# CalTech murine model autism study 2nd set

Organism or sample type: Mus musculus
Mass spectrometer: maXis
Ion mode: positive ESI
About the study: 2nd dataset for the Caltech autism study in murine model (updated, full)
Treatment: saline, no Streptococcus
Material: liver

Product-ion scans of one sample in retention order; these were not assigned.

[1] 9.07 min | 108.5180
87.0015	100
96.0113	72
97.0124	72

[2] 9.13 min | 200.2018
132.1029	10
155.9825	17
175.9599	8
176.9678	14
200.1985	100

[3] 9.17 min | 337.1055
110.0357	10
136.9351	10
149.0062	8
161.1353	9
193.0834	8
219.8997	7
236.9217	11
246.9577	13
250.0033	12
256.0211	10
258.9608	14
263.2454	8
266.8775	7
277.0800	9
289.1480	7
315.1836	8
335.2142	7
337.1089	100

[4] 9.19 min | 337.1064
139.9908	11
180.1778	8
182.9095	8
219.9297	7
221.1266	12
226.9328	8
236.9342	8
250.8611	7
266.9481	9
273.0486	10
276.9356	9
282.9054	7
291.9771	11
295.9110	10
307.1276	10
315.9032	9
325.1695	8
337.1014	100

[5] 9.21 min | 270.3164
99.1103	40
114.0166	16
131.0044	20
142.9203	40
155.1465	28
168.9889	27
173.9642	20
177.0108	100
188.9444	17
195.0163	19
209.1562	34
219.9826	33
228.2431	14
245.9371	46
254.2188	23

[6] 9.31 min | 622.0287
216.0426	2
245.9398	5
274.9277	2
331.9489	3
351.9577	2
393.9708	3
424.3654	2
455.9993	2
475.9992	2
477.9800	2
524.9014	1
540.0081	11
558.0076	4
619.3602	2
619.4258	2
619.4614	1
620.3765	2
622.0278	100

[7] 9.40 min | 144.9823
102.9700	10
104.0094	16
117.9414	11
117.9585	40
120.9756	8
121.9673	100
122.0142	8
124.0247	17
125.9853	5
127.0428	8
127.9520	9
144.9826	77

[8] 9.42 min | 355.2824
77.0013	6
83.0848	7
89.0436	5
113.0780	14
123.0612	5
159.1030	8
182.9155	9
185.0125	7
281.0820	5
288.1465	7
313.2901	11
314.2984	5
327.1109	6
329.0543	7
331.3024	13
332.3143	10
353.2804	11
355.2802	100

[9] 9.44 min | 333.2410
90.9029	4
149.0610	10
154.0054	5
160.9722	4
166.9878	5
193.8848	3
206.8785	4
217.0607	4
218.1680	7
247.0084	9
274.8671	5
277.9319	6
301.1802	5
301.8738	5
303.0589	4
305.8098	4
308.9142	7
333.2422	100

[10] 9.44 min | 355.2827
116.9624	7
117.0761	7
136.0527	4
161.0922	5
167.9683	8
170.9459	5
175.0223	6
186.9533	5
231.1571	6
270.8868	7
277.2163	5
285.8906	6
298.8774	6
311.2646	6
331.3044	7
353.2162	8
353.2664	6
355.2830	100

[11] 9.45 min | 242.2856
112.9927	8
115.0374	10
137.9613	11
166.9435	7
184.8799	10
184.9487	11
186.9921	8
190.0641	8
196.8978	10
203.8854	9
203.9979	8
212.1243	11
214.9414	13
221.0982	9
222.9478	10
228.8932	7
228.9687	11
242.2870	100

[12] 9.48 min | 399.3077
95.0119	5
121.0914	5
155.0282	5
189.0107	4
246.9868	5
248.9298	4
258.8653	4
274.9563	4
308.7576	4
319.8979	4
345.0947	4
354.0138	4
368.0141	5
381.3249	6
387.0053	5
395.8942	6
397.3171	4
399.3121	100

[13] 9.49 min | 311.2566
136.0735	29
142.1219	29
181.8870	15
196.9055	31
204.9154	18
215.0634	26
221.0370	50
226.9327	33
229.2198	33
236.0678	29
256.9758	33
274.1828	25
276.9301	28
289.9214	33
294.8200	32
309.1342	100
309.3016	33

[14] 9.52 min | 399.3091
99.0608	9
190.9977	11
237.0263	12
245.2172	8
274.8804	8
307.8743	8
337.1118	8
338.0007	13
351.8272	8
351.8578	10
353.8395	9
354.7869	10
355.8244	8
366.1765	10
375.8866	11
385.3221	7
388.0089	12
399.3093	100

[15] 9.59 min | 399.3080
119.0838	9
153.0405	10
160.1074	8
161.1038	6
198.9201	7
270.9125	9
284.8346	10
317.8918	7
333.8373	10
337.7307	7
340.1587	8
341.8699	10
342.4030	7
345.3620	6
354.8652	10
397.1061	7
397.2459	12
399.3076	100

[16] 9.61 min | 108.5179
87.0055	93
96.0089	100
98.0143	62
106.0155	58

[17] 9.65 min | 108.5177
87.0057	100
88.0254	27
95.0086	29
96.0125	86
98.0162	27
99.0149	46
107.0099	38

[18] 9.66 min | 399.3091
153.1663	9
179.0055	13
191.0044	8
197.1175	9
206.9624	10
213.0136	8
223.0374	10
229.0406	9
233.9938	9
250.0535	11
272.0794	8
284.8241	13
359.1161	9
359.1402	10
385.9451	11
395.1640	9
397.3265	12
399.3124	100

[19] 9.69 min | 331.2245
97.0145	6
147.0800	5
149.0639	8
151.0753	6
174.9316	5
205.0462	6
207.1127	5
221.0190	5
230.0963	5
238.9445	4
241.9017	8
248.9473	5
281.1021	7
296.8477	5
298.8952	4
313.2854	4
329.1674	8
331.2261	100

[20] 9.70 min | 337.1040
115.0338	14
140.9845	16
166.9995	24
189.0060	47
193.0377	13
203.0224	33
209.0384	13
225.0458	34
227.0266	19
227.0536	32
231.8701	16
259.0488	14
278.2642	17
311.9205	13
318.1873	15
335.1527	53
335.2217	30
337.1072	100

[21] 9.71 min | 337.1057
133.0075	13
149.0124	12
157.0175	11
170.9948	12
171.0247	17
180.9828	11
188.9973	12
199.0233	13
203.0211	12
221.0113	12
225.0421	13
263.0062	10
295.0928	11
295.9045	17
331.8976	12
335.1549	27
335.2561	53
337.1088	100

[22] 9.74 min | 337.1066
162.9168	15
167.0216	10
185.0078	12
190.9952	10
197.0140	9
203.9198	9
203.9673	12
224.8968	12
235.1741	12
243.0574	10
266.9496	16
275.8949	9
294.1418	9
294.9117	8
297.8800	10
299.2319	12
335.2505	20
337.1066	100

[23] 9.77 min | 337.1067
140.9845	10
141.9932	13
147.0120	10
151.0985	11
154.9996	10
160.8828	9
191.0457	12
197.1012	11
205.0114	18
217.0222	12
227.0463	9
237.0388	14
264.9341	10
267.0662	9
317.2852	11
335.1480	44
335.2562	13
337.1102	100

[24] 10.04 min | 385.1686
143.0017	20
154.9983	24
169.0032	22
174.9902	35
186.9940	37
189.0039	44
191.0330	19
201.0218	29
203.0110	19
207.0149	19
208.9890	19
231.0330	19
237.0455	25
249.0424	33
315.0800	21
383.1674	60
383.2705	25
385.1665	100

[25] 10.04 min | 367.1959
81.0690	5
95.0146	6
95.0522	5
95.0839	7
117.0877	5
139.0062	5
145.1027	6
173.1295	4
181.0515	5
200.1529	5
227.0621	5
229.0791	4
233.1498	5
246.1202	5
249.0817	4
255.0993	4
365.1409	9
367.1970	100

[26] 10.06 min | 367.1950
115.0525	13
133.1041	11
248.9017	8
255.0883	10
258.8364	8
260.0648	11
268.1347	9
269.0945	11
276.9253	16
303.1349	9
309.1602	12
329.2547	12
331.2842	12
358.2518	11
365.1349	15
365.2744	20
365.3153	14
367.1980	100

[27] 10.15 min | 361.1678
131.0025	10
140.9857	19
167.0005	29
174.9877	9
185.0045	16
191.0033	23
200.9961	10
203.0124	19
205.0101	20
218.0701	12
223.0286	22
225.0383	12
229.0362	18
249.0433	11
257.0599	12
263.0648	15
359.1659	18
361.1650	100

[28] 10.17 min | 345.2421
83.0839	7
90.0552	9
131.0845	22
161.0993	6
174.9630	7
175.0519	7
192.1861	9
197.0298	8
204.9102	9
265.0795	6
272.1708	9
288.9343	9
305.2481	12
311.2218	9
340.1378	7
341.4043	7
343.1967	39
345.2414	100

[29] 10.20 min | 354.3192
77.0059	5
79.0197	5
95.0160	8
115.0338	5
117.0768	5
121.0657	4
147.0821	6
313.2904	18
331.3042	100
332.3072	24
333.3052	8
349.3135	7
354.3198	54

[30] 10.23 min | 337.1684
140.9841	15
153.9937	11
157.0147	8
169.0149	13
174.9888	13
185.0098	9
189.0076	30
191.0023	12
199.0032	10
203.0218	11
213.0308	7
215.0242	7
223.0575	7
225.0413	9
239.0592	10
241.0502	10
335.1609	26
337.1681	100

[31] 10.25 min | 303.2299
166.1320	8
180.8691	5
217.1307	9
220.0100	7
242.1627	6
261.1387	5
267.1770	6
285.0651	3
301.2077	4
303.2328	100

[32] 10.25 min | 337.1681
131.0007	31
155.0014	17
162.9898	19
169.0126	14
170.9959	16
174.9898	49
187.0091	15
189.0037	49
195.0264	16
199.9989	21
203.0181	14
207.0381	14
210.0741	18
219.0057	22
225.0400	23
227.0355	16
335.1490	19
337.1667	100

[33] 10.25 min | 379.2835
173.0124	8
201.0247	10
208.0345	9
247.0978	10
263.2468	9
280.1040	12
309.1338	9
333.9375	10
337.1683	15
337.2155	9
339.0554	14
339.1613	9
340.1578	13
340.9019	10
341.8294	9
355.2139	9
377.3088	13
379.2866	100

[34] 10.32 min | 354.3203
77.0015	35
79.0532	36
89.0413	30
107.0519	59
118.0739	35
118.0881	30
129.0731	30
131.0916	43
135.0847	33
188.9666	27
253.2224	30
313.2960	65
330.7605	27
331.2439	32
331.3008	64
331.3671	30
332.3040	77
354.3229	100

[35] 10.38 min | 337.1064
163.0013	8
183.8754	8
194.8734	9
200.8997	8
212.1107	10
218.9292	8
221.8785	9
245.1006	11
272.8374	10
276.9236	10
291.9385	8
294.9059	7
312.9104	8
327.9119	9
337.1068	100

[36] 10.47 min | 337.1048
196.8652	7
203.0379	6
203.1851	6
208.0098	7
226.2157	6
256.9085	7
270.9705	6
277.0749	16
279.9659	11
291.8613	9
298.8928	6
312.9211	8
313.8680	10
319.2878	10
326.9135	9
335.2579	17
335.2977	7
337.1052	100

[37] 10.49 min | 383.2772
95.0135	6
133.0833	10
142.1244	6
149.0093	7
158.0391	6
203.1281	6
206.0716	7
213.9303	6
249.9203	7
254.8808	6
282.8333	7
324.0096	6
327.7996	11
338.3344	9
349.3121	6
361.1864	8
381.1305	6
383.2774	100

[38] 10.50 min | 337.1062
134.9948	7
189.9176	9
200.8963	6
251.0859	7
264.8508	8
289.9427	6
308.9073	12
335.1525	5
335.2575	5
337.1067	100

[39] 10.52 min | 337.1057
142.0456	14
168.9859	9
184.8950	10
201.1283	5
223.8862	6
232.8654	7
236.9452	9
246.0004	6
251.2063	7
251.9145	10
264.8766	12
276.9695	9
335.2102	9
335.2503	13
337.1059	100

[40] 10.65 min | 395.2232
131.0009	21
141.0231	18
174.9891	29
176.0020	30
185.0181	19
189.0076	41
191.0017	29
211.0785	19
313.1638	29
331.1766	50
333.1770	40
349.1958	38
354.1915	41
367.1996	100
369.1969	27
372.2049	59
390.2218	27
393.3076	35

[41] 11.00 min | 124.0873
115.9647	12
124.0870	100

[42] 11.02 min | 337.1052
109.0985	10
143.9739	10
154.0482	10
155.0683	9
155.0948	10
171.0353	10
191.1067	9
216.8733	5
269.9636	11
272.0030	10
295.9146	11
303.9853	8
308.8594	7
319.3406	6
335.1302	7
335.2232	8
337.1078	100

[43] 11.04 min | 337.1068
149.0136	7
171.0133	10
184.8942	12
213.8722	8
214.8732	8
249.1571	7
278.2754	10
282.2766	8
291.0180	7
301.8026	9
318.8806	8
325.7980	8
325.9223	13
334.6824	6
335.1150	6
335.1770	7
337.1019	100

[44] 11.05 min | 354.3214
90.0416	8
95.0166	6
113.1349	6
116.9665	7
127.0941	8
236.9755	8
254.1609	7
303.2702	9
310.3155	12
313.2868	11
313.3134	7
326.0613	8
331.3080	71
332.3044	16
333.8235	7
349.2845	8
349.9259	7
354.3172	100

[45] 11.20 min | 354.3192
81.0673	6
95.0176	8
103.0558	7
115.9652	9
139.1466	6
140.0670	7
147.0795	10
153.1614	7
264.2649	7
270.8105	8
295.2802	7
313.2906	38
313.8088	7
331.3053	84
332.2950	13
345.3204	7
349.3147	12
354.3177	100

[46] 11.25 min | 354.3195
95.0147	8
99.0489	8
99.0627	11
131.0887	9
135.0876	13
147.0834	9
165.0920	7
167.1416	7
172.0956	11
197.0979	8
200.1058	9
312.9248	8
313.2927	10
314.2957	17
331.3044	81
332.3010	23
349.3161	11
354.3204	100

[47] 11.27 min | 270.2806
132.8645	7
186.9546	11
228.0950	6
235.0221	6
261.1019	4
266.9030	10
270.2825	100

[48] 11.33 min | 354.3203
75.0255	15
79.0180	10
95.0145	7
95.0395	10
101.0430	7
105.0411	8
107.0541	7
117.0740	27
145.0340	10
226.9952	8
289.2525	8
313.2799	8
331.3030	97
332.3051	28
349.3268	13
350.9139	8
351.8335	16
354.3172	100

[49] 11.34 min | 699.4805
96.9276	3
115.0805	3
117.0913	2
184.0724	2
215.1131	3
244.1620	3
257.1724	2
291.2162	5
292.2253	3
331.2307	2
341.1940	2
487.3236	3
637.5698	3
656.3250	3
691.8697	3
696.9970	21
697.5082	6
699.4817	100

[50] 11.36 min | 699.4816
80.9468	4
141.0845	3
173.1199	3
175.1285	5
197.1141	3
256.1217	3
360.2047	3
360.2639	5
529.7321	3
541.1807	3
627.9576	3
637.6933	3
662.5826	3
688.4804	5
696.4667	3
697.0027	14
697.5015	9
699.4762	100

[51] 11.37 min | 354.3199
97.1028	8
103.0620	8
108.0533	13
117.0723	16
119.0719	8
127.8694	9
135.0846	12
151.1445	9
169.1245	8
220.9634	9
277.1935	10
313.2618	13
313.2976	42
314.2907	13
318.1072	8
331.3051	85
332.3062	39
354.3188	100

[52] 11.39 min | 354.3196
95.0146	27
96.0092	7
107.0497	7
117.0675	9
131.0898	18
133.1003	8
135.0842	10
149.1005	7
172.1039	10
215.1952	8
253.2854	8
286.2574	8
313.2940	24
331.3029	100
332.1847	8
332.3018	21
349.3135	13
354.3191	88

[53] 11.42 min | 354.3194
75.0279	9
77.0042	15
103.0724	8
105.0387	11
109.0339	9
111.1160	8
113.0776	10
117.0746	15
132.0926	8
147.0868	27
163.1108	9
281.8800	8
313.2945	24
331.2543	12
331.3026	87
332.3055	28
349.3172	12
354.3203	100

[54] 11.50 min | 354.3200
75.0254	28
77.0042	16
79.0208	10
99.0632	10
104.0622	9
115.0383	16
117.0763	9
131.0919	15
147.0825	17
162.9046	9
165.0920	12
246.1270	12
294.0609	11
313.2968	18
331.3006	100
332.3065	13
349.3168	21
354.3245	48

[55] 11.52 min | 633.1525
87.0443	6
167.0551	4
200.1203	7
223.0622	6
224.0665	6
225.0443	4
227.0415	4
287.0085	4
287.1827	4
299.0679	9
300.0636	8
301.0552	5
357.0657	19
371.0978	7
372.1008	8
373.1028	13
631.3953	5
633.1491	100

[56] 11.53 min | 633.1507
81.0325	6
87.0459	15
88.0462	8
117.0898	6
174.1279	4
192.0043	6
223.0650	6
244.1614	5
258.1647	5
373.0968	10
374.0942	9
392.1187	5
504.2936	5
517.3306	4
591.3907	5
629.7622	5
631.4012	8
633.1534	100

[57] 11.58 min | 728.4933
117.0897	3
118.1144	2
175.1402	2
184.0781	4
215.1485	3
231.0847	2
485.7256	2
559.5319	2
562.9763	2
707.8511	2
724.9994	2
725.1373	2
725.4545	2
725.6111	3
725.8190	3
726.0241	9
726.5338	9
728.4983	100

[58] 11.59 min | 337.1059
80.9477	7
97.9908	5
111.0797	10
111.1186	10
168.8688	12
249.8897	8
290.8652	8
298.3228	32
324.7354	11
335.2734	10
337.1088	100

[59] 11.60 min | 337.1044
86.0587	7
89.0786	5
121.0526	7
135.1209	10
162.9111	9
247.2546	7
251.1661	6
272.1357	6
299.1556	11
321.3220	6
335.1095	8
335.1593	6
337.1039	100

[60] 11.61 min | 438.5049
95.0129	3
109.0920	3
125.0748	3
166.9210	2
187.2285	2
215.2568	3
226.9467	4
240.2143	5
280.8452	3
342.7774	3
367.8531	2
372.9310	3
412.7820	2
431.7235	3
436.8618	3
438.5038	100
